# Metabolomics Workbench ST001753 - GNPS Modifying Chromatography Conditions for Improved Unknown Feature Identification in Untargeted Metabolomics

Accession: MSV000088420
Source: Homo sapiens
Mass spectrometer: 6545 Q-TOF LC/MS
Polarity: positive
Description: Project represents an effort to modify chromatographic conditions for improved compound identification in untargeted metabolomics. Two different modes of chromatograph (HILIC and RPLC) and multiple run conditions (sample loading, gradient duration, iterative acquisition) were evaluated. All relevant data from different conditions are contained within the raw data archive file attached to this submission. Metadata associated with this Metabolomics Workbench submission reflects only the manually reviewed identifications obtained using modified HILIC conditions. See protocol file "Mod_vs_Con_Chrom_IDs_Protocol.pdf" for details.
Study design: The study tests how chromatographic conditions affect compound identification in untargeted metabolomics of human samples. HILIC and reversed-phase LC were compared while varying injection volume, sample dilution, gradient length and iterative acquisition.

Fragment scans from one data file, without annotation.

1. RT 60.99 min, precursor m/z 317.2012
#mz|INTENSITY
69.0698|933
95.0494|658
96.0891|751
105.0703|493
119.0841|736
121.0645|833
122.0952|723
135.0624|689
135.0775|449
145.0289|537
147.0777|742
151.0736|584
152.8708|525
160.1191|628
169.0964|500
173.1314|999
177.0890|600
183.1178|736
259.9247|494
265.1766|471
271.1599|521
282.2614|449

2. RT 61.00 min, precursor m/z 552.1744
#mz|INTENSITY
104.1068|46
164.9201|35
258.1054|33
323.2573|36
337.0024|32
363.0931|999
364.0954|50
454.2595|69
508.3539|60
509.1521|134
534.1570|40
552.1722|713

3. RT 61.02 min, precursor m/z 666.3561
#mz|INTENSITY
95.0499|28
141.0159|35
151.1477|48
306.2778|42
336.9109|22
415.2845|28
459.0473|20
472.2544|20
489.3178|234
490.2551|29
490.3199|571
491.3260|60
495.5309|79
556.2274|20
559.3411|25
570.1140|26
575.0120|25
579.0315|27
583.3168|41
589.9724|26
634.8942|21
666.3511|999

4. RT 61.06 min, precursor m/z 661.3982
#mz|INTENSITY
100.1101|58
143.0839|56
160.1173|108
173.0394|76
224.1497|65
254.2009|62
254.9476|87
362.2902|59
396.3006|80
413.3005|213
414.3072|583
431.3127|152
432.3178|999
449.2125|78
478.2833|63
543.8707|82
590.3409|165
591.3216|51
593.2200|46
597.2762|56
609.3477|56
616.1183|54

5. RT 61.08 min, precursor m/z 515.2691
#mz|INTENSITY
81.0699|62
83.0613|42
95.0821|58
100.1102|63
162.1105|40
200.0203|49
204.1451|47
321.2649|38
338.1558|48
339.2494|999
339.2814|329
340.2480|87
340.2862|58
346.1189|45
380.1996|361
381.1996|51
399.1195|43
400.1252|56
406.1811|88
424.0255|36
469.2824|48
474.1778|45

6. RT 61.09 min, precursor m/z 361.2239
#mz|INTENSITY
55.0541|999
67.0558|564
81.0694|643
86.1035|548
95.0850|577
109.0638|488
143.0816|699
149.0669|783
169.0963|798
173.0944|476
199.1437|749
213.1219|470
215.1051|637
223.0944|551
223.1456|672
241.1569|721
269.8510|503
270.0610|480
275.0938|553
311.1517|742
323.1501|465
344.2141|482

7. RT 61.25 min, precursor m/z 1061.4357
#mz|INTENSITY
204.0840|67
377.1628|32
531.2155|229
532.2164|66
533.0430|40
553.2005|940
554.2042|164
885.3744|45
997.2622|52
1000.1329|61
1016.4072|30
1061.4282|999

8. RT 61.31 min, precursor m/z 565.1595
#mz|INTENSITY
163.1425|61
184.0745|76
257.0097|41
261.0412|36
341.1046|206
343.1188|999
344.1187|82
345.1131|51
389.2594|45
403.1429|81
404.3097|45
415.1400|131
417.1193|72
424.2964|38
431.1365|89
441.1217|41
459.1227|37
473.1455|76
500.1364|40
501.1410|597
502.1434|143
519.1514|219

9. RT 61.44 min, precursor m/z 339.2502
#mz|INTENSITY
55.0557|176
57.0323|179
67.0540|147
71.0492|194
93.0304|195
95.0845|169
107.0848|228
109.1006|150
111.1167|108
145.0993|101
149.1317|182
167.0667|105
171.1172|97
175.1422|98
179.0487|111
191.0664|143
235.1638|112
239.1762|203
258.1942|119
283.1704|178
304.2288|118
339.2460|999

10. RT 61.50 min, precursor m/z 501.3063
#mz|INTENSITY
67.0545|487
81.0695|514
83.0872|444
95.0857|670
97.1008|533
99.0809|528
109.0997|433
121.1002|595
141.0919|938
151.1497|471
157.0813|497
163.1450|526
165.1631|629
200.1433|464
201.1605|634
225.1503|500
235.2400|618
247.2390|816
254.1780|537
325.2922|999
382.0449|431
419.3621|469

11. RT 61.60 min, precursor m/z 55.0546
#mz|INTENSITY
53.0389|999

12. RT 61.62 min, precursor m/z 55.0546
#mz|INTENSITY
53.0393|999
53.3555|78

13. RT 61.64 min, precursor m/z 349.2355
#mz|INTENSITY
55.0536|320
67.0553|525
71.0501|320
79.0546|348
84.0806|366
95.0858|270
99.0451|318
107.0857|330
121.1003|265
133.1016|466
135.0774|382
151.0925|323
171.1150|324
193.1205|258
199.1115|357
241.0907|271
243.0829|380
249.1777|364
271.1978|332
287.1971|497
289.1784|252
349.2304|999

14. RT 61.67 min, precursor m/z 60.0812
#mz|INTENSITY
43.0183|197
44.0137|88
44.0502|999
45.0582|384
60.0810|301

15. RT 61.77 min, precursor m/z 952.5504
#mz|INTENSITY
414.2970|70
462.2364|43
467.2141|43
472.3032|72
473.3041|52
485.2209|441
502.2464|33
503.2419|36
504.2385|221
543.3199|29
582.2338|30
701.3749|27
726.9339|34
832.3665|31
840.0408|40
847.5544|34
874.5867|29
916.5294|62
934.5336|277
935.5377|99
944.3752|27
952.5475|999

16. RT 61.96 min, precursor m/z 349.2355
#mz|INTENSITY
46.0659|115
58.0721|111
60.0453|125
69.0713|257
81.0708|112
83.0473|153
83.0597|164
83.0849|171
99.0447|236
109.1030|139
122.0537|170
131.0684|105
137.1216|140
149.0590|139
175.1091|124
198.1393|110
207.1767|115
213.0892|160
218.0924|135
260.2271|108
298.9059|101
349.2324|999

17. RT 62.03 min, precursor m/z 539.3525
#mz|INTENSITY
87.1006|47
90.0536|59
104.1068|702
105.1097|164
107.0470|47
120.9672|63
145.9968|44
149.1314|53
164.0058|38
184.0731|757
185.0723|138
262.2520|37
289.2526|51
338.2267|45
345.2418|42
363.2454|45
363.2846|105
441.4330|40
479.2159|202
521.3395|274
522.2528|110
539.3509|999

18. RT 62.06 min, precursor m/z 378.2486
#mz|INTENSITY
67.0535|736
79.0527|687
81.0702|807
85.0120|505
87.0266|732
91.0561|945
95.0848|645
100.1118|498
105.0705|542
109.1014|827
117.0699|570
131.0844|999
151.1109|480
157.1014|492
159.1159|748
171.0764|473
172.9793|582
173.1317|786
187.1118|520
221.0650|488
221.1514|618
337.1733|604

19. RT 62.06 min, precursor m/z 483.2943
#mz|INTENSITY
64.9778|62
100.1104|110
123.0838|43
199.0207|141
224.2025|76
247.1425|76
257.2282|48
279.1501|76
289.2435|70
297.1049|48
304.0888|49
307.2260|128
307.2591|999
308.2638|55
333.1304|42
391.2213|55
405.7413|59
423.0847|100
451.2004|42
465.2961|61
466.2887|75
467.0402|43

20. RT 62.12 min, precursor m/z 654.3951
#mz|INTENSITY
64.9770|43
69.0720|56
70.0643|47
97.0990|45
184.0725|999
185.0946|57
193.1920|104
204.0907|54
216.0950|47
285.2730|72
398.8481|58
443.3000|42
459.2994|47
478.2555|74
478.3345|72
519.3201|43
530.9576|52
557.7582|81
608.1641|108
610.3785|101
637.2989|44
654.3860|128

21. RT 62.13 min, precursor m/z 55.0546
#mz|INTENSITY
53.9390|686
54.9375|999
55.0552|195

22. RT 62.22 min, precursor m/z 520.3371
#mz|INTENSITY
64.9792|47
86.0982|124
104.1088|999
121.1012|47
165.1289|67
184.0775|83
203.1776|69
209.1166|58
217.1196|65
242.2840|48
246.1485|49
261.1438|44
279.2589|56
326.2151|81
343.2271|60
344.2282|110
461.2630|943
462.2645|45
477.2388|42
479.0677|42
502.4994|50
520.3338|323

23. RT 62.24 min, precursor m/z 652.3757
#mz|INTENSITY
45.0343|29
81.0718|25
104.1075|23
475.3394|178
476.3448|520
477.3445|63
652.3749|999

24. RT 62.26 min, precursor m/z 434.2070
#mz|INTENSITY
71.0878|36
95.0867|34
124.1214|36
148.0772|115
159.0851|36
166.0883|109
176.0712|64
194.0823|515
195.0870|57
225.1039|34
226.1115|169
238.1125|47
241.1341|999
242.1378|64
253.1328|114
321.1466|88
373.1812|35
388.2012|95
391.1839|85
406.2138|61
416.3111|58
434.2126|69

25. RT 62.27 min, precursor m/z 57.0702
#mz|INTENSITY
42.0370|999

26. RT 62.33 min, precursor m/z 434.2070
#mz|INTENSITY
43.0178|48
115.0754|123
136.0761|44
148.0740|63
149.1277|46
166.0873|97
176.0684|100
194.0802|391
207.9487|44
225.1029|79
226.1079|121
239.1161|70
241.1316|999
242.1361|52
253.1307|104
261.0524|47
279.2280|47
321.1419|680
388.2020|47
406.2037|67
416.3152|51
434.2058|64

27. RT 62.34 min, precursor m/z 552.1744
#mz|INTENSITY
184.0736|79
358.1478|45
363.0935|999
364.0950|144
452.1977|50
490.1741|36
509.1542|89
552.1742|714

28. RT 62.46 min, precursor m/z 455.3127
#mz|INTENSITY
99.0798|37
109.1032|36
119.0819|44
155.1075|31
169.1206|32
179.0650|31
201.1616|43
203.1379|38
231.0951|39
247.1630|42
289.1385|28
305.2189|40
323.2396|47
338.2669|60
347.2148|28
363.2516|35
378.1443|28
379.2438|37
384.2917|114
397.0406|37
420.2706|32
455.3112|999

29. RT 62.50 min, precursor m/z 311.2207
#mz|INTENSITY
43.0190|580
46.0657|706
69.0697|999
77.0388|570
81.0696|785
83.0852|887
86.0962|496
95.0490|838
98.9841|897
104.1058|528
109.1002|839
119.0850|467
121.0657|493
121.0995|695
135.0793|491
135.1167|440
137.0561|662
153.1270|481
163.1089|448
211.1449|443
275.1987|518
293.2054|805

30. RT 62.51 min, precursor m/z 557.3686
#mz|INTENSITY
75.0992|76
94.0734|47
98.9842|999
104.1048|59
107.0866|50
155.0474|400
209.0717|54
211.1086|482
219.1740|72
267.1696|618
289.1500|98
289.2509|46
290.1574|86
291.1927|87
381.2603|78
381.2899|68
382.1958|47
382.3282|56
389.8762|60
441.2485|51
469.2762|45
499.2484|169

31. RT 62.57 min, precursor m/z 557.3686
#mz|INTENSITY
98.9837|825
104.1070|431
119.0818|223
123.0394|270
123.0812|255
145.0982|259
155.0454|512
211.1094|999
219.1341|235
246.1160|225
259.1495|217
267.1725|565
289.1511|810
290.1546|219
291.1898|272
342.1817|276
381.2924|487
424.1653|258
438.2918|347
459.2360|254
503.2953|336
530.1632|264

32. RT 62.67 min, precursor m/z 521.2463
#mz|INTENSITY
59.0517|178
81.0698|154
199.0191|113
217.0385|86
225.0792|88
258.0838|130
275.1693|151
285.1575|99
327.1925|132
331.2281|101
343.2253|100
344.1691|91
345.0092|121
345.2110|999
346.1908|88
369.2168|126
373.2104|82
387.2130|200
398.0397|90
490.1021|93
503.4915|105
521.2438|653

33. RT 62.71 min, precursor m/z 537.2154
#mz|INTENSITY
57.0716|63
104.1121|186
154.0941|69
184.0777|311
190.0424|101
207.0465|72
253.0642|58
257.0975|85
280.2755|81
336.1861|71
343.1723|999
344.1834|107
358.6754|71
361.1799|105
361.2735|271
362.2659|60
373.2443|79
462.2559|60
478.2213|64
496.0759|57
506.1757|58
520.3419|135

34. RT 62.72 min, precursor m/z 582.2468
#mz|INTENSITY
86.0994|128
104.1101|744
399.2520|43
523.2440|743
524.2490|62
582.2469|999

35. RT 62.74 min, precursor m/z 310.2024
#mz|INTENSITY
43.0574|234
57.0724|147
67.0581|109
69.0740|167
95.0892|81
109.1076|131
135.0480|98
140.1472|76
157.0981|84
163.0391|84
190.1666|70
193.1253|273
194.1288|999
196.0633|68
204.9593|80
208.1704|97
212.9832|86
219.1763|721
220.8120|157
220.9320|77
247.1733|706
269.0833|85

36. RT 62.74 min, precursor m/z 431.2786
#mz|INTENSITY
46.0697|26
81.0725|26
84.0831|22
93.0739|34
95.0513|18
119.0901|49
121.1079|31
123.0826|19
135.0834|55
135.1199|35
147.1200|29
153.0909|28
157.0893|20
175.1483|21
213.1301|22
224.1274|29
239.1855|18
253.1962|21
290.1929|24
413.2362|28
413.2671|25
431.2792|999

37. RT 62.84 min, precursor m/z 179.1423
#mz|INTENSITY
41.0400|431
43.0193|200
55.0551|67
57.0711|397
67.0560|79
71.0501|37
77.0400|60
79.0553|157
81.0712|125
95.0866|132
105.0714|44
109.0657|560
122.0735|298
123.0813|999
179.1430|565

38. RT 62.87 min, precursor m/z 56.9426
#mz|INTENSITY
55.9348|999
56.0499|359
56.4656|13
56.9430|340
56.9650|174
57.0522|12

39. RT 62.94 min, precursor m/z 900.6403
#mz|INTENSITY
339.2631|30
414.2980|755
415.3021|813
416.3060|77
432.3093|579
433.3125|511
434.3127|46
450.3197|988
451.3231|999
452.3259|74
900.6343|52

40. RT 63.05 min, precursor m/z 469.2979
#mz|INTENSITY
81.0689|156
150.0837|102
181.1208|196
187.0776|93
191.1394|113
200.9666|89
238.1375|106
241.1581|93
257.1896|90
261.2199|140
263.0320|92
281.1842|95
299.1282|127
311.1994|170
321.2559|223
335.2475|103
339.2654|115
407.2891|184
414.2987|999
415.3001|185
424.2466|108
451.1121|183

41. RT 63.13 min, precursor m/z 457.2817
#mz|INTENSITY
95.0750|267
105.0679|168
109.0999|123
120.9653|150
121.0512|185
130.0841|226
149.1304|201
151.1463|118
187.1131|124
193.1889|155
199.0208|457
200.1449|120
221.1519|116
235.1740|163
238.0929|135
275.0276|121
281.2444|999
350.2327|159
386.3055|268
423.2690|128
439.3110|132
457.2849|566

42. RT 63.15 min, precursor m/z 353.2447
#mz|INTENSITY
69.0715|525
71.0842|803
72.0807|996
81.0692|600
97.0998|940
98.0607|744
99.0445|508
112.9902|552
123.0815|999
127.0362|490
143.0810|468
147.1145|648
165.1355|509
195.0827|576
197.1301|838
222.1307|738
233.1524|497
233.1880|495
243.0682|558
255.1546|486
307.2159|498
317.2494|944

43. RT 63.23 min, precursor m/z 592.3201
#mz|INTENSITY
106.0483|25
126.0203|17
155.0298|29
162.9997|15
175.1124|31
181.0065|19
199.0190|85
256.0815|20
295.0576|27
355.0647|14
398.3396|17
415.2810|159
416.2829|463
417.2900|23
417.3228|24
417.3745|19
592.3162|999

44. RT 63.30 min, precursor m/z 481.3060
#mz|INTENSITY
95.0820|70
99.0767|80
109.0994|55
112.1218|72
141.0181|136
176.0759|59
184.0730|999
191.1037|103
209.1327|55
253.1543|53
267.2099|56
268.1125|79
270.2419|90
305.2433|48
311.1963|69
319.1818|75
384.1009|116
391.1515|65
409.2689|59
449.2578|88
463.2437|51
481.3033|313

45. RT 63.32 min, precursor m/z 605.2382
#mz|INTENSITY
40.9620|48
86.0974|140
104.1065|784
104.1338|83
146.9809|44
148.1177|98
203.0040|69
303.2617|42
308.1012|67
309.1106|87
323.1409|61
411.2096|81
411.2831|65
414.3054|66
423.2485|72
423.2729|110
426.2647|44
503.2202|146
547.2399|999
561.2441|593
562.2501|243
605.2356|659

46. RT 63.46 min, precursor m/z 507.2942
#mz|INTENSITY
45.0336|74
68.0577|106
99.0798|77
113.0594|85
140.0681|151
217.0297|738
223.9091|81
268.0464|90
280.1541|139
289.2155|72
299.1339|78
331.2585|999
335.1753|107
347.1227|93
355.1694|104
355.2302|104
360.2885|128
391.1733|78
422.2092|90
472.3018|109
475.3441|77
489.3225|92

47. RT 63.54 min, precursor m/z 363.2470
#mz|INTENSITY
43.0562|215
69.0712|102
81.0696|200
85.0645|122
93.0686|138
117.0684|138
137.1333|122
165.0870|97
177.0461|107
183.0301|109
187.9993|110
199.0902|115
230.1879|136
233.1512|146
239.1144|100
253.1541|125
267.2046|123
301.1700|96
321.1891|110
327.2224|110
345.2346|102
363.2475|999

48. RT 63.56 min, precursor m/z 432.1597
#mz|INTENSITY
123.0070|71
152.8995|51
156.0405|60
178.0306|53
190.0251|77
204.0469|76
238.1674|64
246.0920|82
260.2383|237
262.2519|86
305.1501|52
310.1231|137
312.1404|69
314.1577|54
334.1760|73
396.1407|137
397.1195|59
403.1340|72
412.1289|68
414.1479|999
414.2865|124
415.1503|248

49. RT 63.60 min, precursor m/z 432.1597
#mz|INTENSITY
76.0372|78
115.0561|80
119.0811|52
164.0157|45
179.0901|75
231.1699|47
237.9972|47
240.1818|47
260.2356|123
262.2516|79
275.1291|50
305.1577|58
310.1248|145
312.1418|105
378.1209|63
387.1445|54
391.1663|81
392.1165|53
394.1299|54
400.2122|44
414.1464|999
415.1430|182

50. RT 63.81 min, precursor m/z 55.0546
#mz|INTENSITY
53.9392|97
54.9385|999

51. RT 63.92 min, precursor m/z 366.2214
#mz|INTENSITY
44.0130|70
67.0548|131
113.0580|132
131.9536|99
135.1149|187
138.0534|358
156.1048|101
173.0942|158
174.0602|76
198.0921|75
219.1321|72
235.7882|84
249.0454|104
250.2499|999
257.2064|66
272.8716|151
274.2230|73
284.2958|143
295.0695|75
318.1696|154
319.2230|132
348.3196|89

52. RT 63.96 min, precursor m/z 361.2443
#mz|INTENSITY
43.0170|568
79.0535|878
81.0712|489
82.0645|461
93.0684|965
109.1039|705
119.0835|692
123.1153|507
125.0987|590
135.1161|706
147.1159|595
149.1297|482
163.1474|999
189.0914|433
201.0849|554
215.1783|617
227.1426|545
231.1546|519
255.1146|524
287.1979|570
325.2469|474
343.2611|840

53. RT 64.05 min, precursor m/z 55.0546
#mz|INTENSITY
53.9395|999
54.9377|559

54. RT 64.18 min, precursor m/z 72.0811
#mz|INTENSITY
42.0342|263
44.0504|670
55.0552|291
55.9357|142
55.9572|218
56.0504|52
58.0651|163
72.0815|999

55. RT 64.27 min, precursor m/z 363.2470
#mz|INTENSITY
95.0861|359
109.1034|380
111.1142|324
119.0853|530
133.1004|338
135.0770|340
139.1106|309
182.2250|321
197.1365|389
207.1342|303
225.1619|459
235.1715|393
271.2057|329
301.1134|297
309.2172|506
309.2522|347
318.1308|314
320.0086|384
321.9767|291
327.1197|325
327.2281|291
363.2453|999

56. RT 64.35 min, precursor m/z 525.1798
#mz|INTENSITY
71.0502|43
83.0501|34
141.0699|39
337.0210|51
413.0512|331
452.1718|34
469.1154|999
470.1146|121
525.1804|181

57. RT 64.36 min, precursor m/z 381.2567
#mz|INTENSITY
57.0708|229
109.1013|173
119.0861|337
121.0996|237
131.0849|242
132.0862|138
151.1108|161
151.1487|217
159.0807|212
173.0107|200
175.1123|252
177.1582|206
227.1770|164
265.2584|181
275.2315|211
333.2053|151
335.2525|136
337.2429|144
363.1260|138
363.2375|193
363.3135|203
381.2538|999

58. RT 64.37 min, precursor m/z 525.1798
#mz|INTENSITY
41.0386|41
57.0699|126
65.0395|44
93.0673|34
95.0474|39
113.0575|34
179.1064|36
211.0493|42
277.1778|32
337.0239|75
349.2317|32
349.2657|109
379.1009|57
413.0543|279
435.3134|30
469.1158|999
470.1242|75
525.1802|177

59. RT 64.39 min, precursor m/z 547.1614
#mz|INTENSITY
84.0797|22
175.1494|31
177.1618|18
178.0742|27
183.1000|21
188.1515|18
259.2404|22
260.1247|38
290.9656|41
303.0967|34
307.2936|38
351.1182|26
358.1490|22
371.1535|32
372.2121|20
399.1531|28
413.2619|32
501.1068|22
515.2352|23
515.2720|25
520.3533|21
547.1614|999

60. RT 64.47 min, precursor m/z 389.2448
#mz|INTENSITY
57.0686|561
71.0860|765
81.0692|999
83.0830|856
97.1000|637
99.9825|820
115.0945|847
154.9762|566
159.0793|852
173.1304|683
193.1145|733
207.2106|559
232.0396|831
239.1415|722
242.8911|547
244.2140|518
303.1815|632
309.2686|533
320.1072|492
339.8434|517
343.2628|683
353.2477|703

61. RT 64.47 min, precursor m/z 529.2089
#mz|INTENSITY
72.0804|66
102.0669|80
171.1691|79
177.1136|82
217.0836|60
225.0958|60
256.0949|70
262.1095|66
282.2221|59
293.2018|62
321.1506|84
333.1507|69
335.1660|169
352.1676|86
353.1765|544
353.3033|78
416.9945|63
457.1815|76
467.1982|66
511.1986|94
511.3398|95
529.2050|999

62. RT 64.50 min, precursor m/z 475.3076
#mz|INTENSITY
95.0835|74
108.0460|77
123.1181|147
163.0726|91
173.0985|67
187.1102|105
189.1620|62
209.0235|87
251.1735|60
260.1634|83
264.2625|79
265.1417|82
294.9238|85
329.2029|79
339.1849|69
388.1249|61
402.9981|69
411.1362|63
439.2109|60
447.3257|74
457.3265|98
475.3120|999

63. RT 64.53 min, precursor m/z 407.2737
#mz|INTENSITY
43.0544|295
101.0597|165
123.1161|142
137.0948|161
147.0783|134
147.1152|162
155.0355|142
159.0927|160
161.1283|200
163.1475|135
165.1229|141
193.1221|178
195.1002|225
250.1714|165
263.1573|157
279.1545|142
325.2497|133
343.2563|160
361.2759|152
373.2666|210
389.2657|153
407.2721|999
